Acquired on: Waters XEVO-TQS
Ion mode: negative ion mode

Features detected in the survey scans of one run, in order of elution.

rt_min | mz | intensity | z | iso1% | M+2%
3.58 | 478.723 | 2.3e6 | - | - | -
3.62 | 178.998 | 9.6e6 | - | - | -
3.62 | 256.334 | 4.4e6 | - | - | -
3.62 | 62.155 | 4.3e6 | - | - | -
3.62 | 296.858 | 4.1e6 | - | - | -
3.62 | 61.771 | 3.8e6 | - | - | -
3.62 | 479.043 | 2.1e6 | - | - | -
3.66 | 284.182 | 5.7e6 | - | - | -
3.66 | 150.573 | 3.5e6 | - | - | -
3.66 | 61.835 | 3.5e6 | - | - | -
3.66 | 115.360 | 3.0e6 | - | - | -
3.66 | 147.244 | 2.9e6 | - | - | -
3.66 | 451.326 | 2.3e6 | - | - | -
3.66 | 311.902 | 1.8e6 | - | - | -
3.66 | 364.907 | 1.7e6 | - | - | -
3.71 | 150.829 | 5.8e6 | - | - | -
3.71 | 224.005 | 2.5e6 | - | - | -
3.71 | 223.108 | 1.8e6 | - | - | -
3.71 | 311.774 | 1.8e6 | - | - | -
3.80 | 325.729 | 2.5e6 | - | - | -
3.80 | 304.988 | 2.4e6 | - | - | -
3.80 | 365.227 | 2.3e6 | - | - | -
3.80 | 206.335 | 1.7e6 | - | - | -
3.84 | 294.745 | 3.2e6 | - | - | -
3.84 | 223.301 | 2.8e6 | - | - | -
3.84 | 365.355 | 2.4e6 | - | - | -
3.88 | 207.488 | 4.6e6 | - | - | -
3.88 | 305.500 | 4.1e6 | - | - | -
3.88 | 303.900 | 3.3e6 | - | - | -
3.88 | 147.179 | 2.6e6 | - | - | -
3.88 | 223.237 | 2.6e6 | - | - | -
3.88 | 305.372 | 2.5e6 | - | - | -
3.88 | 365.099 | 1.9e6 | - | - | -
3.93 | 207.680 | 6.1e6 | - | - | -
3.93 | 305.436 | 3.1e6 | - | - | -
3.93 | 305.308 | 3.1e6 | - | - | -
3.93 | 305.948 | 2.4e6 | - | - | -
3.93 | 301.403 | 2.4e6 | - | - | -
3.93 | 294.873 | 2.4e6 | - | - | -
3.93 | 127.781 | 2.0e6 | - | - | -
3.97 | 214.338 | 1.0e7 | - | - | -
3.97 | 117.217 | 9.6e6 | - | - | -
3.97 | 213.185 | 7.7e6 | - | - | -
3.97 | 206.271 | 5.7e6 | - | - | -
3.97 | 140.393 | 4.0e6 | - | - | -
3.97 | 303.836 | 3.2e6 | - | - | -
3.97 | 305.116 | 2.9e6 | - | - | -
3.97 | 207.296 | 2.9e6 | - | - | -
3.97 | 305.884 | 2.7e6 | - | - | -
3.97 | 305.756 | 2.7e6 | - | - | -
3.97 | 305.244 | 2.6e6 | - | - | -
3.97 | 225.413 | 1.8e6 | - | - | -
3.97 | 294.233 | 1.7e6 | - | - | -
3.97 | 181.047 | 1.6e6 | - | - | -
4.02 | 212.737 | 1.3e7 | - | - | -
4.02 | 215.170 | 9.7e6 | - | - | -
4.02 | 216.258 | 4.4e6 | - | - | -
4.02 | 298.842 | 3.5e6 | - | - | -
4.02 | 298.778 | 3.5e6 | - | - | -
4.02 | 219.011 | 3.3e6 | - | - | -
4.02 | 210.497 | 2.9e6 | - | - | -
4.02 | 298.458 | 2.8e6 | - | - | -
4.02 | 304.924 | 2.6e6 | - | - | -
4.02 | 304.732 | 2.4e6 | - | - | -
4.02 | 365.035 | 2.4e6 | - | - | -
4.02 | 304.860 | 1.8e6 | - | - | -
4.06 | 201.150 | 4.5e6 | - | - | -
4.06 | 381.039 | 1.9e6 | - | - | -
4.10 | 450.686 | 1.2e7 | - | - | -
4.10 | 450.430 | 1.2e7 | - | - | -
4.10 | 450.494 | 1.2e7 | - | - | -
4.10 | 450.622 | 1.2e7 | - | - | -
4.10 | 450.366 | 1.2e7 | - | - | -
4.10 | 450.558 | 9.9e6 | - | - | -
4.10 | 451.070 | 9.2e6 | - | - | -
4.10 | 336.932 | 4.9e6 | - | - | -
4.10 | 451.262 | 4.7e6 | - | - | -
4.10 | 337.188 | 3.6e6 | - | - | -
4.15 | 217.411 | 4.6e6 | - | - | -
4.15 | 207.424 | 3.8e6 | - | - | -
4.15 | 298.714 | 3.6e6 | - | - | -
4.15 | 218.243 | 2.8e6 | - | - | -
4.15 | 298.586 | 2.7e6 | - | - | -
4.19 | 217.283 | 1.2e7 | - | - | -
4.19 | 204.223 | 1.0e7 | - | - | -
4.19 | 217.347 | 9.0e6 | - | - | -
4.19 | 207.872 | 8.0e6 | - | - | -
4.19 | 208.000 | 5.2e6 | - | - | -
4.19 | 114.336 | 5.0e6 | - | - | -
4.19 | 211.009 | 4.8e6 | - | - | -
4.19 | 296.666 | 4.5e6 | - | - | -
4.19 | 298.970 | 3.6e6 | - | - | -
4.19 | 299.162 | 2.5e6 | - | - | -
4.19 | 217.987 | 2.2e6 | - | - | -
4.19 | 380.783 | 1.8e6 | - | - | -
4.24 | 214.530 | 1.3e7 | - | - | -
4.24 | 125.988 | 1.0e7 | - | - | -
4.24 | 205.247 | 7.5e6 | - | - | -
4.24 | 303.259 | 6.6e6 | - | - | -
4.24 | 294.745 | 6.3e6 | - | - | -
